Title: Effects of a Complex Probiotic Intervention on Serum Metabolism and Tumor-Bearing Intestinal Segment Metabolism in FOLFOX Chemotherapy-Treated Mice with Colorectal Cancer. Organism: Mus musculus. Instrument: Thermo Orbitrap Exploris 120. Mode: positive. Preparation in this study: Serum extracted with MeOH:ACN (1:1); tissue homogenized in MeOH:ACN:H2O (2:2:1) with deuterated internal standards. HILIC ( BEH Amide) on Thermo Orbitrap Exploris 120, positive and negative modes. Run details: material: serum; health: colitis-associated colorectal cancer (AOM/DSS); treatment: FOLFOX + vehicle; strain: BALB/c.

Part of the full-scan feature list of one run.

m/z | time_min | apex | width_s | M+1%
703.575 | 1.74 | 3.0e9 | 7 | 43
725.557 | 1.74 | 3.5e7 | 8 | 43
701.559 | 1.75 | 2.6e8 | 7 | 43
78.175 | 1.75 | 1.2e8 | 7 | -
78.398 | 1.75 | 1.3e7 | 7 | -
184.073 | 1.75 | 1.3e7 | 7 | 6
722.547 | 1.75 | 5.3e6 | 5 | 101
741.530 | 1.76 | 2.4e7 | 8 | 44
689.559 | 1.77 | 1.3e8 | 6 | 41
76.618 | 1.77 | 5.6e6 | 4 | -
550.388 | 1.77 | 5.1e6 | 7 | -
568.340 | 1.78 | 2.0e8 | 6 | 34
538.387 | 1.78 | 8.0e6 | 6 | 33
544.340 | 1.79 | 1.6e8 | 6 | 31
675.543 | 1.79 | 5.1e7 | 6 | 42
1091.703 | 1.79 | 1.2e7 | 4 | 64
300.199 | 1.79 | 6.0e6 | 5 | 22
344.280 | 1.79 | 4.3e6 | 5 | 25
608.465 | 1.80 | 2.4e7 | 5 | 36
1067.703 | 1.80 | 1.5e7 | 4 | 54
566.322 | 1.80 | 4.8e6 | 5 | 30
548.372 | 1.80 | 4.7e6 | 5 | -
524.371 | 1.81 | 8.1e8 | 5 | 29
522.355 | 1.81 | 2.4e8 | 5 | 29
1047.734 | 1.81 | 4.0e7 | 4 | 50
546.354 | 1.81 | 4.0e7 | 5 | 28
1045.717 | 1.81 | 2.6e7 | 4 | 51
562.327 | 1.81 | 1.2e7 | 5 | 29
74.096 | 1.81 | 9.3e6 | 3 | 7
606.449 | 1.81 | 6.4e6 | 5 | 35
594.449 | 1.81 | 4.0e6 | 5 | 34
1043.703 | 1.82 | 4.1e7 | 3 | 57
480.345 | 1.82 | 1.6e7 | 5 | 26
510.355 | 1.83 | 2.8e7 | 5 | 29
1041.684 | 1.83 | 1.8e7 | 6 | 52
580.434 | 1.83 | 1.3e7 | 5 | 35
520.340 | 1.85 | 5.4e8 | 5 | 29
542.322 | 1.85 | 1.4e7 | 5 | 33
558.296 | 1.85 | 8.1e6 | 5 | 34
184.069 | 1.85 | 4.3e6 | 6 | 7
1005.687 | 1.85 | 4.0e6 | 3 | -
991.672 | 1.86 | 8.8e7 | 3 | 52
1015.672 | 1.86 | 8.2e7 | 3 | 55
518.322 | 1.86 | 2.8e7 | 5 | 27
526.293 | 1.86 | 2.5e7 | 5 | 31
534.296 | 1.86 | 1.6e7 | 5 | 25
74.096 | 1.86 | 8.5e6 | 5 | -
112.050 | 1.86 | 7.7e6 | 3 | -
1021.626 | 1.86 | 6.2e6 | 4 | 61
466.329 | 1.86 | 6.0e6 | 5 | 25
723.430 | 1.86 | 4.9e6 | 3 | 33
578.417 | 1.86 | 3.9e6 | 5 | 42
496.340 | 1.87 | 1.2e9 | 5 | 27
552.403 | 1.87 | 2.3e7 | 5 | 37
502.293 | 1.87 | 1.4e7 | 5 | 31
464.313 | 1.87 | 4.1e6 | 4 | -
1063.672 | 1.88 | 8.6e7 | 3 | 60
1039.672 | 1.88 | 3.7e7 | 5 | 60
550.387 | 1.88 | 3.4e7 | 5 | 32
1087.672 | 1.88 | 2.4e7 | 4 | 64
590.321 | 1.88 | 1.9e7 | 4 | 33
1135.672 | 1.88 | 1.9e7 | 3 | 73
606.295 | 1.88 | 1.1e7 | 4 | 36
494.325 | 1.88 | 1.1e7 | 4 | -
572.371 | 1.88 | 6.8e6 | 4 | 36
568.340 | 1.89 | 8.1e8 | 4 | 34
1019.703 | 1.89 | 8.7e7 | 3 | 56
538.387 | 1.89 | 5.2e7 | 5 | 30
1111.672 | 1.89 | 2.6e7 | 3 | 68
566.322 | 1.89 | 1.3e7 | 4 | 31
482.324 | 1.89 | 1.1e7 | 3 | 28
438.298 | 1.89 | 7.1e6 | 4 | 22
582.294 | 1.89 | 6.8e6 | 3 | 27
1091.703 | 1.90 | 1.0e8 | 3 | 64
562.327 | 1.90 | 2.4e7 | 5 | 29
1061.749 | 1.90 | 7.0e6 | 3 | 58
719.570 | 1.90 | 5.7e6 | 4 | 44
1073.749 | 1.90 | 4.8e6 | 3 | 50
544.340 | 1.91 | 5.4e8 | 5 | 33
1047.734 | 1.91 | 2.5e8 | 3 | 55
546.354 | 1.91 | 9.6e7 | 5 | 26
1067.703 | 1.91 | 9.0e7 | 3 | 61
548.372 | 1.91 | 1.9e7 | 4 | 31
1089.686 | 1.91 | 1.8e7 | 4 | 58
1066.689 | 1.91 | 1.1e7 | 5 | -
928.590 | 1.91 | 5.7e6 | 3 | 53
116.527 | 1.91 | 4.8e6 | 3 | -
524.371 | 1.92 | 3.5e9 | 4 | 29
904.591 | 1.92 | 1.5e8 | 3 | 49
627.535 | 1.92 | 6.1e7 | 3 | 44
887.564 | 1.92 | 3.4e7 | 3 | 47
902.576 | 1.92 | 7.9e6 | 3 | 36
536.371 | 1.92 | 5.9e6 | 4 | 31
100.511 | 1.92 | 5.8e6 | 3 | -
506.359 | 1.92 | 5.8e6 | 4 | 35
522.355 | 1.93 | 8.2e8 | 4 | 28
1045.718 | 1.93 | 1.1e8 | 3 | 50
1033.718 | 1.93 | 1.1e7 | 3 | 56
1043.703 | 1.94 | 1.4e8 | 3 | 57
510.356 | 1.94 | 9.8e7 | 4 | 27
1041.686 | 1.94 | 5.4e7 | 3 | 50
115.968 | 1.94 | 4.5e6 | 3 | 36
560.312 | 1.94 | 4.2e6 | 5 | 35
1019.703 | 1.96 | 1.5e8 | 3 | 52
1039.672 | 1.96 | 6.2e7 | 3 | 55
542.322 | 1.96 | 1.7e7 | 5 | 36
876.560 | 1.96 | 1.7e7 | 3 | 46
1029.688 | 1.96 | 6.9e6 | 3 | 72
599.502 | 1.96 | 6.7e6 | 3 | -
113.301 | 1.96 | 5.1e6 | 3 | -
520.340 | 1.97 | 1.4e9 | 5 | 29
1015.672 | 1.97 | 3.5e8 | 3 | 56
1005.686 | 1.97 | 1.8e7 | 3 | 51
558.296 | 1.97 | 1.3e7 | 4 | 23
110.298 | 1.97 | 1.1e7 | 3 | -
508.341 | 1.97 | 7.5e6 | 5 | 30
112.965 | 1.97 | 7.4e6 | 3 | -
1045.625 | 1.97 | 4.5e6 | 3 | -
496.340 | 1.98 | 4.9e9 | 4 | 27
526.293 | 1.98 | 7.8e7 | 3 | 30
880.590 | 1.98 | 2.5e7 | 3 | 45
1021.625 | 1.98 | 2.0e7 | 3 | 63
603.535 | 1.98 | 1.2e7 | 3 | 43
878.574 | 1.98 | 8.5e6 | 3 | 54
478.327 | 1.98 | 8.4e6 | 4 | 31
442.352 | 1.98 | 7.2e6 | 5 | 34
863.563 | 1.98 | 6.9e6 | 3 | 66
601.516 | 1.98 | 4.4e6 | 3 | -
991.672 | 1.99 | 7.3e8 | 3 | 52
518.322 | 1.99 | 6.5e7 | 5 | 28
502.293 | 1.99 | 5.9e7 | 3 | 27
110.186 | 1.99 | 3.2e7 | 3 | -
997.625 | 1.99 | 1.5e7 | 3 | 51
1013.655 | 1.99 | 9.8e6 | 4 | 61
110.409 | 1.99 | 4.0e6 | 3 | -
494.325 | 2.00 | 7.1e7 | 4 | 26
534.296 | 2.00 | 4.1e7 | 5 | 27
852.559 | 2.00 | 2.9e7 | 3 | 44
977.654 | 2.00 | 2.4e7 | 3 | 58
989.656 | 2.00 | 2.1e7 | 3 | 53
508.376 | 2.00 | 2.0e7 | 4 | 31
575.503 | 2.00 | 1.5e7 | 2 | 39
835.533 | 2.00 | 8.3e6 | 2 | 52
510.391 | 2.00 | 7.9e6 | 4 | 34
482.325 | 2.01 | 1.0e8 | 3 | 26
480.309 | 2.01 | 3.4e7 | 3 | 22
973.625 | 2.01 | 1.2e7 | 2 | 52
975.639 | 2.01 | 8.7e6 | 3 | 45
440.337 | 2.01 | 7.4e6 | 3 | 25
478.293 | 2.02 | 1.0e8 | 3 | 27
137.046 | 2.02 | 1.6e7 | 6 | 7
269.088 | 2.02 | 5.3e6 | 6 | 11
949.624 | 2.02 | 5.2e6 | 3 | 42
500.276 | 2.02 | 4.1e6 | 3 | 24
482.360 | 2.03 | 9.5e7 | 3 | 28
454.293 | 2.03 | 7.8e7 | 3 | 24
468.309 | 2.03 | 3.7e7 | 3 | 24
416.337 | 2.03 | 1.0e7 | 3 | 29
414.322 | 2.03 | 9.5e6 | 3 | 27
758.570 | 2.03 | 3.9e6 | 7 | 51
307.044 | 2.04 | 7.2e6 | 5 | 10
476.276 | 2.04 | 4.8e6 | 3 | 23
468.344 | 2.04 | 4.8e6 | 3 | 26
412.306 | 2.06 | 5.7e6 | 3 | 25
74.096 | 2.06 | 5.2e6 | 4 | 5
111.055 | 2.06 | 4.6e6 | 3 | -
584.335 | 2.08 | 9.1e6 | 3 | 32
386.290 | 2.09 | 8.7e6 | 3 | 23
388.306 | 2.09 | 6.9e6 | 3 | 22
560.335 | 2.10 | 9.9e6 | 3 | 31
384.275 | 2.11 | 4.5e6 | 3 | 22
540.367 | 2.13 | 9.6e6 | 3 | 29
512.336 | 2.21 | 5.2e6 | 5 | 27
112.051 | 2.25 | 5.2e6 | 3 | 4
260.186 | 2.26 | 9.9e6 | 3 | 14
487.179 | 2.26 | 5.1e6 | 4 | 21
244.093 | 2.26 | 4.9e6 | 4 | 9
112.051 | 2.26 | 4.7e6 | 6 | 4
108.056 | 2.26 | 3.9e6 | 32 | 5
207.113 | 2.30 | 4.3e6 | 4 | 12
190.086 | 2.30 | 4.3e6 | 3 | 11
160.076 | 2.34 | 4.3e6 | 3 | 11
280.154 | 2.39 | 4.4e6 | 3 | 15
190.098 | 2.42 | 3.2e7 | 4 | 11
246.170 | 2.42 | 2.4e7 | 4 | 13
173.071 | 2.42 | 2.3e7 | 4 | 12
111.055 | 2.45 | 9.3e6 | 30 | 6
603.294 | 2.53 | 1.6e7 | 3 | 33
621.304 | 2.53 | 9.6e6 | 3 | 32
302.197 | 2.53 | 5.9e6 | 4 | 18
638.331 | 2.53 | 3.7e6 | 3 | -
563.337 | 2.53 | 3.6e6 | 2 | -
166.086 | 2.58 | 7.6e7 | 3 | 10
232.154 | 2.58 | 7.4e7 | 3 | 12
120.081 | 2.58 | 1.7e7 | 3 | 8
188.071 | 2.61 | 1.1e7 | 3 | 12
205.097 | 2.61 | 5.7e6 | 3 | 13
132.102 | 2.62 | 5.1e7 | 5 | 0
86.096 | 2.62 | 1.7e7 | 5 | 5
135.121 | 2.62 | 1.2e7 | 5 | 6
89.115 | 2.62 | 3.9e6 | 5 | 6
104.107 | 2.63 | 2.6e8 | 6 | 5
221.186 | 2.64 | 7.1e7 | 3 | 11
105.110 | 2.64 | 1.4e7 | 7 | 2
118.086 | 2.65 | 2.2e8 | 3 | 0
235.165 | 2.65 | 3.8e7 | 3 | 11
119.089 | 2.65 | 1.2e7 | 3 | 2
127.143 | 2.65 | 3.9e6 | 3 | 5
273.121 | 2.65 | 3.8e6 | 3 | 9
257.147 | 2.66 | 2.2e7 | 3 | 10
140.068 | 2.66 | 6.8e6 | 4 | 5
156.042 | 2.66 | 4.5e6 | 4 | 6
456.332 | 2.70 | 6.4e6 | 3 | 28
132.102 | 2.72 | 7.3e7 | 3 | 7
86.096 | 2.72 | 3.3e7 | 3 | 6
179.005 | 2.75 | 9.3e6 | 3 | 5
111.055 | 2.76 | 4.2e6 | 15 | 5
205.068 | 2.77 | 8.1e6 | 4 | 6
282.120 | 2.77 | 8.0e6 | 3 | 11
173.071 | 2.77 | 4.5e6 | 5 | 10
138.055 | 2.79 | 8.6e7 | 3 | 0
218.139 | 2.79 | 7.1e7 | 3 | 11
160.037 | 2.79 | 1.2e7 | 3 | 8
139.058 | 2.79 | 6.4e6 | 3 | 4
176.011 | 2.79 | 4.4e6 | 3 | 8
203.053 | 2.80 | 2.9e7 | 5 | 7
219.026 | 2.81 | 3.7e6 | 5 | 7
391.102 | 2.82 | 5.7e6 | 6 | 12
150.058 | 2.84 | 3.3e7 | 5 | 6
133.032 | 2.84 | 5.8e6 | 5 | 5
407.076 | 2.84 | 5.7e6 | 6 | 15
175.119 | 2.85 | 4.9e6 | 13 | -
139.050 | 2.86 | 5.3e7 | 3 | 6
126.022 | 2.87 | 2.0e8 | 3 | 0
251.037 | 2.87 | 2.4e7 | 3 | 4
501.066 | 2.87 | 1.8e7 | 3 | 12
626.081 | 2.87 | 1.5e7 | 3 | 18
876.110 | 2.87 | 4.8e6 | 3 | 31
751.095 | 2.88 | 5.8e6 | 3 | 23
376.051 | 2.88 | 5.3e6 | 3 | 7
127.025 | 2.88 | 4.6e6 | 3 | -
773.077 | 2.88 | 4.1e6 | 3 | 20
138.055 | 2.90 | 1.2e7 | 3 | -
171.076 | 2.90 | 6.6e6 | 4 | 8
147.113 | 2.90 | 3.8e6 | 3 | 6
203.053 | 2.91 | 2.3e7 | 3 | 7
395.025 | 2.91 | 6.4e6 | 3 | -
387.036 | 2.91 | 4.2e6 | 3 | 32
219.027 | 2.91 | 3.8e6 | 3 | 7
137.071 | 2.92 | 1.4e7 | 5 | 7
391.102 | 2.92 | 5.3e6 | 4 | 14
104.071 | 2.94 | 3.0e7 | 3 | 4
407.076 | 2.94 | 5.5e6 | 5 | 15
118.086 | 2.96 | 7.1e7 | 3 | 0
72.081 | 2.96 | 3.4e7 | 3 | 5
119.090 | 2.96 | 4.0e6 | 3 | 2
229.155 | 2.98 | 4.6e7 | 3 | 13
212.103 | 2.98 | 1.3e7 | 3 | -
188.128 | 2.98 | 5.7e6 | 3 | 10
204.123 | 3.01 | 8.0e7 | 3 | 10
136.940 | 3.01 | 1.7e7 | 3 | -
94.930 | 3.02 | 1.5e7 | 3 | -
193.998 | 3.02 | 4.1e6 | 5 | 5
242.079 | 3.03 | 7.1e7 | 3 | 10
340.056 | 3.03 | 2.1e7 | 3 | 12
445.195 | 3.03 | 1.7e7 | 3 | 20
438.033 | 3.03 | 1.1e7 | 3 | 12
183.005 | 3.03 | 1.1e7 | 3 | 7
536.010 | 3.03 | 8.4e6 | 3 | 17
633.987 | 3.03 | 4.2e6 | 2 | -
136.940 | 3.04 | 7.0e7 | 3 | 2
176.875 | 3.04 | 5.5e7 | 5 | 1
234.917 | 3.04 | 4.2e7 | 4 | 4
332.894 | 3.04 | 3.9e7 | 3 | 7
528.849 | 3.04 | 1.2e7 | 3 | 10
430.871 | 3.04 | 7.9e6 | 3 | 9
626.826 | 3.04 | 7.5e6 | 3 | 14
470.807 | 3.04 | 6.2e6 | 3 | 7
290.884 | 3.04 | 5.8e6 | 4 | 5
372.829 | 3.04 | 5.1e6 | 4 | 6
387.937 | 3.04 | 5.1e6 | 3 | 10
666.761 | 3.04 | 3.7e6 | 3 | 18
116.071 | 3.05 | 1.2e7 | 8 | 6
191.982 | 3.05 | 1.1e7 | 3 | 6
120.102 | 3.12 | 4.0e6 | 8 | 5
198.087 | 3.14 | 1.3e7 | 3 | 9
248.149 | 3.16 | 4.5e7 | 4 | 12
204.134 | 3.18 | 5.2e6 | 5 | 8
218.139 | 3.19 | 5.0e6 | 3 | 10
76.076 | 3.23 | 9.9e7 | 5 | 0
151.144 | 3.23 | 8.3e7 | 4 | 6
160.200 | 3.23 | 4.4e7 | 4 | 6
85.132 | 3.23 | 3.5e7 | 3 | 4
159.194 | 3.23 | 5.5e6 | 4 | -
84.126 | 3.23 | 5.3e6 | 3 | 6
169.257 | 3.24 | 9.3e6 | 3 | 6
85.132 | 3.25 | 4.3e7 | 3 | 3
148.043 | 3.25 | 4.5e6 | 3 | -
126.102 | 3.26 | 5.8e6 | 2 | 6
143.081 | 3.26 | 3.8e6 | 2 | -
104.992 | 3.28 | 6.8e7 | 3 | 10
128.953 | 3.29 | 5.6e7 | 4 | -
398.924 | 3.29 | 1.3e7 | 3 | -
332.952 | 3.29 | 1.0e7 | 3 | -
250.949 | 3.29 | 9.8e6 | 3 | -
316.921 | 3.29 | 9.0e6 | 3 | -
832.900 | 3.29 | 6.8e6 | 2 | -
603.931 | 3.29 | 5.6e6 | 2 | -
750.897 | 3.29 | 5.5e6 | 2 | -
668.894 | 3.29 | 4.5e6 | 2 | -
521.928 | 3.29 | 3.6e6 | 2 | -
104.992 | 3.31 | 2.6e8 | 7 | 2
825.979 | 3.31 | 1.4e7 | 5 | 18
268.998 | 3.32 | 6.9e8 | 6 | 7
433.005 | 3.32 | 4.0e8 | 5 | 11
515.008 | 3.32 | 3.6e8 | 5 | 13
597.011 | 3.32 | 2.8e8 | 5 | 16
679.014 | 3.32 | 2.3e8 | 4 | 17
351.001 | 3.32 | 1.9e8 | 5 | 9
761.017 | 3.32 | 1.8e8 | 4 | 20
843.019 | 3.32 | 1.4e8 | 4 | 23
925.023 | 3.32 | 9.1e7 | 4 | 24
1007.026 | 3.32 | 6.2e7 | 4 | 24
567.990 | 3.32 | 5.5e7 | 5 | 10
526.988 | 3.32 | 4.8e7 | 5 | 7
608.991 | 3.32 | 4.3e7 | 5 | 11
649.993 | 3.32 | 3.9e7 | 5 | 13
690.994 | 3.32 | 3.7e7 | 5 | 13
948.984 | 3.32 | 3.5e7 | 5 | 24
731.996 | 3.32 | 3.1e7 | 5 | 17
772.997 | 3.32 | 2.9e7 | 5 | 15
1089.029 | 3.32 | 2.7e7 | 4 | 29
813.999 | 3.32 | 2.6e7 | 4 | 16
802.018 | 3.32 | 2.4e7 | 3 | 21
720.015 | 3.32 | 2.3e7 | 4 | 13
855.000 | 3.32 | 1.9e7 | 4 | 52
896.002 | 3.32 | 1.9e7 | 4 | 19
884.021 | 3.32 | 1.8e7 | 3 | 17
568.491 | 3.32 | 1.6e7 | 5 | 7
1030.987 | 3.32 | 1.5e7 | 5 | 25
937.003 | 3.32 | 1.4e7 | 4 | 25
978.005 | 3.32 | 1.4e7 | 3 | 22
527.490 | 3.32 | 1.3e7 | 5 | 6
691.496 | 3.32 | 1.3e7 | 5 | 9
650.495 | 3.32 | 1.3e7 | 5 | 40
966.025 | 3.32 | 1.3e7 | 3 | 22
638.012 | 3.32 | 1.3e7 | 4 | 16
1019.007 | 3.32 | 1.2e7 | 4 | 26
732.498 | 3.32 | 1.1e7 | 5 | 46
75.446 | 3.32 | 1.1e7 | 3 | -
773.499 | 3.32 | 1.1e7 | 5 | 12
1171.032 | 3.32 | 1.1e7 | 4 | 37
802.520 | 3.32 | 1.1e7 | 3 | -
761.518 | 3.32 | 1.1e7 | 3 | -
814.500 | 3.32 | 9.9e6 | 5 | 11
843.521 | 3.32 | 9.9e6 | 3 | -
720.517 | 3.32 | 9.1e6 | 3 | 8
1048.029 | 3.32 | 8.9e6 | 3 | 20
1060.009 | 3.32 | 8.9e6 | 3 | 28
884.523 | 3.32 | 8.7e6 | 4 | 12
84.558 | 3.32 | 8.7e6 | 3 | -
989.986 | 3.32 | 8.5e6 | 5 | 24
896.504 | 3.32 | 8.3e6 | 4 | 15
937.505 | 3.32 | 8.0e6 | 4 | 14
925.525 | 3.32 | 7.8e6 | 3 | -
1101.011 | 3.32 | 7.4e6 | 3 | 28
966.527 | 3.32 | 7.1e6 | 3 | 11
978.507 | 3.32 | 7.0e6 | 4 | -
679.516 | 3.32 | 6.7e6 | 3 | -
1019.509 | 3.32 | 6.4e6 | 3 | -
93.669 | 3.32 | 6.4e6 | 4 | -
1071.989 | 3.32 | 6.1e6 | 5 | 24
1007.529 | 3.32 | 5.6e6 | 4 | -
1142.012 | 3.32 | 5.5e6 | 3 | 27
908.484 | 3.32 | 5.4e6 | 5 | 16
1130.033 | 3.32 | 5.0e6 | 3 | 36
1101.513 | 3.32 | 4.7e6 | 3 | -
1089.531 | 3.32 | 4.7e6 | 3 | 163
1060.511 | 3.32 | 4.6e6 | 3 | -
1048.530 | 3.32 | 4.4e6 | 3 | -
638.514 | 3.32 | 4.2e6 | 3 | 47
1031.489 | 3.32 | 3.9e6 | 5 | 96
102.781 | 3.32 | 3.7e6 | 3 | -
186.995 | 3.33 | 2.5e8 | 7 | 5
702.975 | 3.33 | 8.2e7 | 6 | 17
784.978 | 3.33 | 7.1e7 | 5 | 19
866.981 | 3.33 | 5.6e7 | 5 | 20
907.982 | 3.33 | 1.2e7 | 5 | 22
609.493 | 3.33 | 1.2e7 | 5 | 38
1112.991 | 3.33 | 8.3e6 | 5 | 26
826.481 | 3.33 | 6.8e6 | 5 | -
785.479 | 3.33 | 6.7e6 | 5 | -
949.486 | 3.33 | 5.2e6 | 5 | 166
485.987 | 3.33 | 5.0e6 | 5 | -
990.487 | 3.33 | 4.2e6 | 5 | 16
1194.995 | 3.33 | 4.1e6 | 4 | -
78.109 | 3.33 | 3.8e6 | 5 | -
1083.970 | 3.33 | 3.8e6 | 5 | 23
1153.992 | 3.33 | 3.7e6 | 5 | 27
538.969 | 3.34 | 1.0e8 | 7 | 11
